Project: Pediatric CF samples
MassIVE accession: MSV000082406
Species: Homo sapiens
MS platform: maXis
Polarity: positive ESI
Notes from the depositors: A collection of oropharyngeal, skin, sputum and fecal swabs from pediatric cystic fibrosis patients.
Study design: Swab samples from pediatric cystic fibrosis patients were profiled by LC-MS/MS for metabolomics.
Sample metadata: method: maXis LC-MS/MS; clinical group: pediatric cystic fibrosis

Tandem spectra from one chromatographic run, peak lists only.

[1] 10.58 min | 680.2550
#ProductMz	I(rel)
199.1691	10
267.1206	3
283.2618	13
284.2648	6
337.1047	58
338.1055	9
365.1348	100
366.1385	29
367.1483	3
677.4623	3
677.5287	3
678.5386	2

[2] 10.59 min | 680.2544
#ProductMz	I(rel)
195.1370	2
199.1710	13
200.1724	3
283.2603	20
284.2615	8
337.1047	47
338.1109	7
365.1349	100
366.1382	29
367.1427	5
677.4912	5
678.4627	2
678.5286	4

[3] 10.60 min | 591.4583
#ProductMz	I(rel)
135.1215	14
175.1331	16
197.1151	10
199.1736	18
255.1562	17
303.1537	11
305.1696	14
307.1872	100
308.1938	23
309.1968	11
319.1868	49
389.2470	14
447.2906	14
467.3062	24
488.3247	11
505.3297	35
506.3407	16
563.3691	12
563.4065	11
588.5522	20
589.4512	34
591.4576	47

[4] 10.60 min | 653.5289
#ProductMz	I(rel)
151.1117	3
153.0909	3
209.1145	2
297.1682	3
337.1030	100
338.1080	26
339.1075	4
345.2422	3
361.2332	2
401.2274	4
411.3535	2
651.5157	6
653.5347	26

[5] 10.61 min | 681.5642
#ProductMz	I(rel)
149.1311	2
199.1683	12
337.1023	36
338.1113	8
339.1096	2
365.1358	100
366.1385	15
367.1450	4
401.2273	3
679.5150	4
681.5623	31

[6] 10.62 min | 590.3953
#ProductMz	I(rel)
87.0476	12
175.1319	25
305.1695	12
307.1901	67
308.1888	23
313.1945	20
319.1934	16
342.2253	16
342.7253	13
380.2426	12
389.2455	13
409.7698	12
438.2874	15
447.2935	13
505.3366	13
519.4022	16
563.3746	29
587.4296	21
587.5464	51
588.4301	18
588.5466	22
590.3980	100

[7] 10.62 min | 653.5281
#ProductMz	I(rel)
153.0906	2
209.1143	3
223.1332	3
249.1464	2
267.1577	4
279.1591	3
337.1042	100
338.1059	24
339.1131	3
343.2204	2
345.2346	3
361.2348	3
651.4590	2
651.5184	5
653.5277	19

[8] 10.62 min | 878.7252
#ProductMz	I(rel)
133.0862	10
151.1159	4
157.0960	6
175.1357	6
205.1233	4
309.2779	100
310.2827	7
375.1999	4
554.3701	5
561.4062	31
562.4163	11
563.4249	9
566.4439	4
597.4448	6
853.5836	6
874.1087	10
874.6107	54
875.0364	5
875.1075	48
875.5968	25
876.7155	7
878.7258	24

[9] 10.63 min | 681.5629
#ProductMz	I(rel)
135.1190	3
199.1710	8
200.1688	3
337.1034	43
338.1046	4
339.1122	3
365.1351	100
366.1362	22
367.1403	5
401.2287	4
517.3981	2
613.4842	3
679.5486	4
681.5599	30

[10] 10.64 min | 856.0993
#ProductMz	I(rel)
115.0735	22
117.0906	46
133.1057	19
157.1181	32
192.1605	18
203.1280	36
215.1635	20
227.1245	29
264.1770	18
283.2588	41
291.2199	26
438.8078	19
447.3074	22
482.3643	17
515.3746	21
738.4995	24
852.6074	21
852.7128	92
853.6167	67
853.7126	100
854.1301	31
856.0927	57

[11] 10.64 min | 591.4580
#ProductMz	I(rel)
117.0890	7
149.0584	8
177.1239	8
181.0874	8
199.1714	7
211.0734	7
227.1988	7
307.1862	100
308.1950	10
313.1942	12
319.1911	11
380.2455	8
389.2538	13
467.8014	8
496.3208	9
505.3311	9
506.3348	8
563.3824	8
588.5535	13
589.4019	7
589.4488	20
591.4559	35

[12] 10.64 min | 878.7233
#ProductMz	I(rel)
117.0919	4
121.1042	5
157.1243	5
165.1236	5
167.1045	5
177.1126	7
183.2086	7
309.2774	100
310.2811	18
311.2867	9
486.8359	4
535.4011	6
561.4103	16
562.4202	7
679.4630	4
874.1081	12
874.6039	59
875.1093	21
875.6151	16
876.1221	6
876.7101	8
878.7217	22

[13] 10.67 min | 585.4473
#ProductMz	I(rel)
118.0892	12
133.0953	16
151.1095	14
175.1277	20
217.1793	11
233.0784	12
261.1779	12
301.1789	13
313.2038	14
314.0025	12
319.1866	13
327.2200	11
330.2100	13
389.2472	11
411.3611	100
412.3752	12
438.7838	11
447.2930	34
563.3740	17
583.3819	13
583.4363	32
585.4440	65

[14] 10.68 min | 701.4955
#ProductMz	I(rel)
113.1346	7
133.0838	7
158.9618	7
235.1283	8
261.1437	9
309.2790	83
310.2796	15
331.1838	9
387.2506	12
414.2663	10
417.2260	49
418.2332	15
419.2477	10
445.2853	11
587.4070	9
630.4208	7
697.5605	35
698.5139	17
698.5594	42
699.4768	39
699.5532	33
701.4955	100

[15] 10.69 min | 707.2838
#ProductMz	I(rel)
115.0744	4
135.0791	4
175.1124	4
175.1310	6
189.1271	3
189.1637	4
233.1752	6
283.2575	4
307.1869	3
309.2762	8
310.2840	11
317.2078	3
337.0990	4
365.1333	100
366.1395	27
391.3369	4
499.3405	4
583.9014	4
703.4937	10
704.5170	6
705.5016	10
705.5458	6

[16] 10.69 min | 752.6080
#ProductMz	I(rel)
137.1318	12
153.0970	18
177.1637	14
227.9492	12
234.1864	16
264.1862	13
276.1815	14
295.1482	18
309.2690	15
333.1931	12
337.1064	12
465.3541	13
471.3111	17
483.3229	11
681.5565	11
691.0911	12
726.5039	13
749.5473	30
749.9451	16
750.4528	21
750.6325	15
752.6115	100

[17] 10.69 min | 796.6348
#ProductMz	I(rel)
83.0850	9
139.1129	9
167.1078	10
207.1445	7
309.2747	18
310.2809	12
311.2892	9
312.1696	8
331.1403	7
337.1043	20
365.1210	9
367.3469	7
462.4079	7
465.3390	9
526.3525	8
601.0143	9
608.4338	9
639.4475	8
661.4565	8
794.5380	11
794.5818	12
796.6375	100

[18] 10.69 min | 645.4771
#ProductMz	I(rel)
177.0883	42
235.0536	9
261.1452	9
281.2520	11
293.2101	18
309.2006	8
313.2883	11
333.2029	14
355.2887	11
359.1809	35
359.2243	11
361.1952	12
365.1322	13
387.2205	10
389.2310	17
411.3593	16
561.3972	8
642.4977	19
643.4322	29
643.4536	28
643.5184	21
645.4713	100

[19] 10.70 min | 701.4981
#ProductMz	I(rel)
133.0881	8
163.0755	10
221.1311	8
249.1121	8
309.2778	100
310.2838	33
387.2527	8
403.2458	6
408.3742	8
415.2284	6
416.2187	10
417.2244	18
418.2242	7
419.2403	12
546.4053	6
681.6423	8
697.5634	8
698.4848	9
698.5627	27
699.4789	32
699.5540	32
701.5010	80

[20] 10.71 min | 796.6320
#ProductMz	I(rel)
119.0860	6
183.0922	7
187.1414	6
226.9478	10
231.1790	7
253.2260	6
309.2740	15
310.2826	17
311.2793	7
326.3034	6
337.1021	8
459.2936	7
477.2803	8
502.3761	6
528.3802	6
543.3865	7
618.5825	7
777.5557	6
793.5418	13
793.6104	18
794.5275	8
796.6331	100

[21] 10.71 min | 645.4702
#ProductMz	I(rel)
147.1101	10
177.0870	16
233.0724	24
265.1902	9
279.1606	10
305.1748	10
333.2025	15
333.2929	13
335.1836	14
359.2068	10
361.2012	10
362.1961	16
385.2244	9
387.2410	16
389.2264	11
390.2314	28
391.2475	10
411.3491	14
642.4908	22
643.4525	37
643.5374	15
645.4684	100

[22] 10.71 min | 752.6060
#ProductMz	I(rel)
125.0651	5
242.1757	4
310.2790	6
337.1071	9
366.1540	6
371.2702	4
396.3091	4
423.3295	5
429.3521	5
435.3535	4
471.3067	5
597.5037	4
619.4529	5
650.4649	4
681.5097	5
683.4954	6
707.4731	5
726.4855	5
749.5255	8
749.6041	5
750.5404	6
752.6078	100

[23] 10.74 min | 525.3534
#ProductMz	I(rel)
93.0726	8
107.0485	6
119.0887	17
121.0646	9
125.0562	7
125.1079	8
137.0978	10
155.0993	7
168.0242	9
170.0289	6
179.1069	18
211.0941	7
213.0504	7
244.1275	7
269.1436	11
271.1799	6
299.2838	8
329.2421	7
338.0304	7
469.3586	9
523.4802	8
525.3577	100

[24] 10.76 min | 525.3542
#ProductMz	I(rel)
109.0995	11
119.0862	7
125.0637	8
133.1020	12
145.0991	7
147.1136	9
165.0954	9
177.0956	8
179.1091	22
210.8944	7
243.1178	7
273.2230	7
315.2469	7
317.1804	8
337.0924	7
425.3193	11
467.2191	10
482.3712	9
523.3916	11
523.4205	10
523.4637	12
525.3531	100

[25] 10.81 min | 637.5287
#ProductMz	I(rel)
109.1020	8
127.0731	7
150.9303	7
155.0561	6
175.1114	7
199.1682	26
227.1932	12
231.1725	8
243.1822	7
283.2638	11
325.1980	34
329.1890	7
337.1025	15
383.2253	7
385.2442	6
423.2571	7
433.2567	10
634.4731	11
635.4843	27
635.5212	24
635.6461	8
637.5347	100

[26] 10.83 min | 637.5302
#ProductMz	I(rel)
81.0929	7
100.1143	7
121.0986	8
136.1156	6
149.1308	10
199.1680	13
211.0999	6
243.2023	6
283.2603	10
291.1909	12
311.2874	6
317.8738	6
323.1842	7
325.2001	10
337.1062	7
350.2080	6
383.2162	11
423.3598	8
571.4346	10
635.4551	30
635.5153	23
637.5353	100

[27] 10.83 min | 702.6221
#ProductMz	I(rel)
189.1655	3
239.1471	5
305.1613	4
309.2779	100
310.2812	17
311.2897	4
365.1307	8
387.2557	4
401.2333	3
415.2147	4
417.2194	10
419.2414	5
429.3273	10
499.3808	3
541.8463	3
631.4147	4
631.4999	3
632.4479	4
699.4713	8
699.5447	5
700.4722	5
700.5426	7

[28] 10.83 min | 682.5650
#ProductMz	I(rel)
121.1080	3
183.0976	4
195.1050	3
267.1161	3
317.1685	3
327.1884	2
337.1025	28
338.1053	18
365.1339	100
366.1383	37
367.1358	3
368.1457	4
385.1831	3
399.2139	7
401.2272	5
429.2625	3
429.3356	3
645.4482	3
679.4929	4
679.5487	9
680.5435	7
682.5640	51

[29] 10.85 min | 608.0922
#ProductMz	I(rel)
108.0876	41
115.0740	51
117.0923	86
147.1152	37
233.1763	82
244.1687	28
313.1934	39
331.2028	57
371.2390	45
387.2341	38
389.2485	100
409.2733	41
438.2972	65
445.2633	31
447.2914	80
467.3131	44
505.3276	55
563.3829	72
564.3774	30
605.4340	97
605.4766	65
606.4368	56

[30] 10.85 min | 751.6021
#ProductMz	I(rel)
121.0675	3
133.0837	3
141.0548	3
227.2013	6
283.2601	6
309.2737	6
310.2820	8
311.2916	4
337.1026	4
359.2258	3
367.3546	3
409.2599	3
411.3556	5
465.3345	5
466.3765	3
471.3075	5
523.3774	3
570.7072	3
725.4868	3
749.5369	7
749.6627	5
751.6044	100
